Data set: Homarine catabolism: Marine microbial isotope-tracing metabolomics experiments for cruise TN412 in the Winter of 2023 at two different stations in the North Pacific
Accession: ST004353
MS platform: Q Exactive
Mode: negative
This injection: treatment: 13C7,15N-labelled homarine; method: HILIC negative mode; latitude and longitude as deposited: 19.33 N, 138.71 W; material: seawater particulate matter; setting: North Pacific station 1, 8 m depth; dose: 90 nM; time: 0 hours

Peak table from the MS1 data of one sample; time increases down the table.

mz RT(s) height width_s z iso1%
128.046 1447 6.8e4 29 - -
230.068 1447 6.1e4 31 - -
157.011 1447 5.3e4 6 - -
115.003 1447 5.2e4 11 - -
120.027 1447 4.8e4 7 - -
473.840 1447 4.6e4 5 - -
451.852 1448 1.3e5 9 - -
345.888 1448 1.1e5 13 - -
504.834 1448 8.6e4 6 - -
239.923 1448 8.2e4 8 - -
652.782 1448 7.4e4 5 - -
228.089 1448 6.8e4 25 - -
184.072 1448 5.4e4 6 - -
156.942 1449 2.3e5 16 - -
114.985 1449 1.1e5 15 - -
163.051 1449 9.3e4 28 - -
174.030 1449 7.0e4 6 - -
196.072 1449 6.0e4 8 - -
61.017 1450 2.5e5 10 - -
135.019 1450 2.3e5 4 - -
484.838 1450 8.7e4 10 - -
166.025 1450 8.7e4 30 - -
431.856 1450 8.4e4 9 - -
208.072 1450 5.5e4 20 - -
164.057 1450 5.4e4 17 - -
126.019 1451 2.0e5 34 - -
219.088 1451 8.0e4 29 - -
61.004 1451 7.5e4 7 - -
100.022 1451 6.9e4 17 - -
129.055 1451 6.7e4 32 - -
88.039 1451 6.4e4 16 - -
144.019 1452 6.2e4 11 - -
222.915 1453 2.3e5 15 - -
128.034 1453 1.6e5 38 - -
201.078 1453 9.0e4 33 - -
157.051 1454 2.1e5 54 - -
162.030 1454 1.7e5 25 - -
136.014 1454 1.2e5 24 - -
165.030 1454 8.8e4 7 - -
94.004 1455 3.3e5 52 - -
101.034 1455 2.3e5 43 - -
116.034 1455 1.8e5 28 - -
167.045 1455 1.5e5 25 - -
206.937 1455 1.5e5 6 - -
165.041 1455 1.5e5 36 - -
99.027 1455 1.1e5 10 - -
88.003 1455 1.1e5 27 - -
184.007 1455 1.0e5 59 - -
109.014 1455 9.4e4 8 - -
172.062 1455 9.0e4 39 - -
199.062 1455 8.8e4 15 - -
220.950 1455 8.2e4 6 - -
153.066 1455 7.1e4 28 - -
328.879 1456 1.9e5 10 - -
262.908 1456 1.6e5 11 - -
210.059 1456 1.3e5 28 - -
419.867 1456 1.0e5 5 - -
115.075 1457 3.2e5 53 - -
157.123 1457 2.2e5 66 - -
248.927 1457 2.2e5 14 - -
226.054 1457 1.8e5 15 - -
590.806 1457 1.6e5 6 - -
251.919 1457 1.3e5 4 - -
288.920 1457 1.2e5 7 - -
378.874 1458 3.2e5 27 - -
84.027 1458 2.7e5 16 - -
127.014 1458 2.2e5 15 - -
121.028 1458 1.9e5 46 - -
115.039 1458 1.7e5 43 - -
96.019 1458 1.6e5 24 - -
92.032 1458 1.3e5 33 - -
398.870 1458 1.2e5 13 - -
117.029 1458 1.2e5 9 - -
100.003 1458 3.1e5 30 - -
239.930 1458 1.8e5 8 - -
91.021 1458 1.6e5 59 - -
202.073 1458 1.5e5 40 - -
139.014 1458 1.5e5 7 - -
209.068 1458 1.3e5 8 - -
203.057 1458 1.3e5 30 - -
89.023 1458 1.1e5 27 - -
101.060 1459 1.9e5 46 - -
199.955 1459 1.6e5 9 - -
149.054 1459 1.1e5 37 - -
172.051 1459 1.1e5 7 - -
291.895 1460 3.0e5 3 - -
251.421 1460 1.8e5 10 - -
158.035 1460 1.7e5 12 - -
243.919 1460 1.5e5 6 - -
417.856 1460 1.4e5 6 - -
311.892 1461 2.0e5 7 - -
134.071 1461 1.2e5 9 - -
188.057 1461 1.0e5 37 - -
410.368 1462 4.6e5 17 2 63
292.912 1462 2.2e5 6 - -
182.056 1462 2.1e5 38 - -
104.024 1462 1.7e5 26 - -
168.961 1462 1.7e5 11 - -
61.017 1463 4.4e5 7 - -
96.056 1463 1.5e5 42 - -
